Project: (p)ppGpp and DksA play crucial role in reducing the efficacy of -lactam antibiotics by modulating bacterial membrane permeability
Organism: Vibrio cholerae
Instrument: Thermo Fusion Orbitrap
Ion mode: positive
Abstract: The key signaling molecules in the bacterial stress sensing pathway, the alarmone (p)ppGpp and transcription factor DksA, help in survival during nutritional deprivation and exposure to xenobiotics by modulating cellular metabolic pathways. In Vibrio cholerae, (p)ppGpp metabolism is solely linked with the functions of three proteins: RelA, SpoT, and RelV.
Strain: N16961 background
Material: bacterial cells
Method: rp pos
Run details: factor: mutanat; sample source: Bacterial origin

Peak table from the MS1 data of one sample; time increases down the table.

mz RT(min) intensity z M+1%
179.106 0.10 3.7e3 - -
97.008 0.13 4.7e3 - -
201.112 0.16 4.3e3 - -
163.039 0.16 3.3e3 - -
80.948 0.19 3.2e3 - -
100.076 0.22 4.8e3 - -
255.196 0.22 4.6e3 - -
299.126 0.25 4.7e3 - -
280.097 0.25 3.7e3 - -
116.017 0.25 3.3e3 - -
145.086 0.28 3.6e3 - -
136.076 0.28 3.4e3 - -
151.975 0.31 4.2e3 - -
283.190 0.31 4.1e3 - -
177.055 0.31 2.6e3 - -
280.994 0.34 3.0e3 - -
169.122 0.37 1.2e4 - -
183.101 0.37 9.1e3 - -
376.260 0.37 4.8e3 - -
203.107 0.37 4.2e3 - -
253.180 0.37 4.0e3 - -
95.061 0.37 3.9e3 - -
520.139 0.37 3.8e3 - -
217.159 0.37 3.6e3 - -
129.055 0.40 5.9e3 - -
141.014 0.40 5.0e3 - -
95.049 0.43 3.2e3 - -
175.148 0.46 4.3e3 - -
195.967 0.46 3.4e3 - -
166.986 0.55 2.5e4 - -
143.997 0.55 2.0e4 - -
215.125 0.60 3.7e4 - -
301.141 0.60 3.5e4 - -
185.115 0.60 3.2e4 - -
441.298 0.60 2.9e4 - -
225.183 0.60 2.5e4 - -
193.120 0.60 1.8e4 - -
237.183 0.60 1.4e4 - -
183.101 0.60 1.2e4 - -
173.021 0.69 3.6e4 - -
